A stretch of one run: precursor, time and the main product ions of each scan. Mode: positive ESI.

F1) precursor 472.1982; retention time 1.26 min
<pre>
[83.996]=1138
[86.051]=415
[102.011]=1995
[110.027]=467
[112.993]=402
[113.065]=571
[130.011]=706
[133.023]=2157
[141.066]=2350
[147.042]=511
[148.026]=467
[169.066]=2627
[211.082]=10000
[212.085]=911
[227.043]=673
[229.095]=395
[245.054]=511
[312.142]=417
</pre>

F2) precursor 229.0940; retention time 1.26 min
<pre>
[70.013]=1107
[72.030]=1370
[84.032]=1173
[84.991]=2866
[86.049]=2201
[96.035]=667
[110.030]=404
[112.993]=1581
[113.066]=5376
[116.029]=2310
[121.036]=2637
[139.964]=426
[141.067]=10000
[142.070]=933
[169.048]=805
[169.066]=681
[185.040]=397
[211.080]=1136
</pre>

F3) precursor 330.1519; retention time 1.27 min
<pre>
[72.028]=274
[83.996]=545
[86.048]=850
[102.012]=245
[104.989]=2401
[106.005]=288
[116.029]=1832
[127.050]=363
[129.029]=784
[141.064]=583
[142.049]=495
[149.025]=10000
[150.027]=608
[186.094]=242
[187.079]=2184
[197.101]=1298
[217.094]=573
[247.078]=251
</pre>

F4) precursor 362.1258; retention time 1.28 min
<pre>
[70.013]=662
[86.048]=1171
[104.009]=1025
[104.989]=1562
[110.028]=580
[116.029]=6616
[126.015]=884
[128.069]=906
[140.035]=1089
[153.032]=1028
[154.017]=2010
[159.024]=522
[163.044]=2068
[164.047]=626
[171.045]=10000
[172.046]=622
[203.075]=580
[219.054]=2849
</pre>

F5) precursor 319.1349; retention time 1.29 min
<pre>
[72.030]=2119
[83.997]=2114
[86.048]=437
[98.932]=260
[102.010]=986
[110.028]=497
[120.988]=215
[130.011]=1808
[142.050]=836
[144.066]=10000
[145.068]=778
[148.025]=1870
</pre>

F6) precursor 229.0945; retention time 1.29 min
<pre>
[70.013]=660
[72.028]=848
[84.033]=487
[84.992]=2424
[86.048]=3401
[96.035]=776
[111.014]=327
[112.992]=2568
[113.065]=6655
[116.030]=1219
[121.036]=892
[141.065]=10000
[142.069]=817
[156.071]=628
[157.979]=358
[169.064]=726
[201.094]=330
[211.081]=767
</pre>

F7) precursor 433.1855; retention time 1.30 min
<pre>
[72.028]=2708
[86.048]=3042
[102.011]=7104
[116.030]=9399
[126.016]=5913
[130.012]=4138
[132.064]=3750
[143.045]=3521
[145.025]=5898
[171.045]=6709
[173.025]=8638
[187.042]=2942
[189.058]=7349
[197.101]=7666
[199.043]=10000
[217.057]=9409
[243.111]=5776
[302.082]=3750
</pre>

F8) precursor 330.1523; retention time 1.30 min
<pre>
[72.030]=801
[83.997]=818
[84.032]=343
[86.048]=1259
[102.010]=827
[104.990]=2457
[116.029]=1302
[127.048]=454
[129.028]=855
[141.066]=326
[142.050]=548
[149.025]=10000
[150.027]=635
[155.049]=276
[187.079]=1898
[197.101]=1261
[217.092]=518
[304.073]=349
</pre>

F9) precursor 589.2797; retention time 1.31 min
<pre>
[110.029]=1423
[187.079]=10000
[188.082]=1208
[197.101]=1415
[217.054]=1208
[258.125]=1188
[266.108]=1814
[286.084]=5000
[304.097]=2041
[346.138]=2522
[363.169]=2004
[375.180]=1407
[385.164]=1056
[446.203]=1180
[474.204]=2583
[475.205]=1072
[558.014]=1088
[589.277]=2400
</pre>

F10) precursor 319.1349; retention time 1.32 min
<pre>
[70.011]=239
[72.030]=2487
[83.996]=2205
[86.047]=435
[102.010]=1598
[110.030]=278
[120.041]=217
[130.011]=1603
[142.050]=378
[143.054]=256
[144.066]=10000
[145.070]=497
[148.025]=2078
[156.042]=318
[173.097]=428
[183.019]=224
[195.086]=218
</pre>

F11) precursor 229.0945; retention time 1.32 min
<pre>
[70.013]=634
[72.028]=1018
[83.996]=530
[84.033]=582
[84.993]=2908
[86.048]=3491
[87.992]=433
[96.035]=973
[98.001]=520
[112.993]=1497
[113.065]=7944
[114.067]=617
[116.030]=472
[121.035]=934
[141.066]=10000
[142.071]=410
[169.064]=1157
[211.080]=1180
</pre>

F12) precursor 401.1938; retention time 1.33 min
<pre>
[70.013]=501
[72.029]=1737
[84.031]=526
[86.049]=1172
[113.030]=383
[116.030]=4404
[141.027]=423
[142.012]=795
[158.057]=512
[159.044]=10000
[160.045]=929
[187.042]=5825
[187.079]=443
[189.045]=441
[215.114]=826
[216.110]=539
[241.097]=804
[286.122]=575
</pre>

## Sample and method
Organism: Photobacterium galatheae
Mass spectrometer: impact HD
Preparation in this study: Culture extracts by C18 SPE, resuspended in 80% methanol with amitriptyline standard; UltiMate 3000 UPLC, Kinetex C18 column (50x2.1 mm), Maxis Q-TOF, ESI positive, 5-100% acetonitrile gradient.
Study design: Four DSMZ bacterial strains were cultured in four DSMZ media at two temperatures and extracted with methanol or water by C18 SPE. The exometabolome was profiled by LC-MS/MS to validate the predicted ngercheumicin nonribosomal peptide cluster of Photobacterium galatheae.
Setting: growth temperature 28 C
Medium: DSMZ medium 535
Strain: DSM 100496
Extract: water
Dataset: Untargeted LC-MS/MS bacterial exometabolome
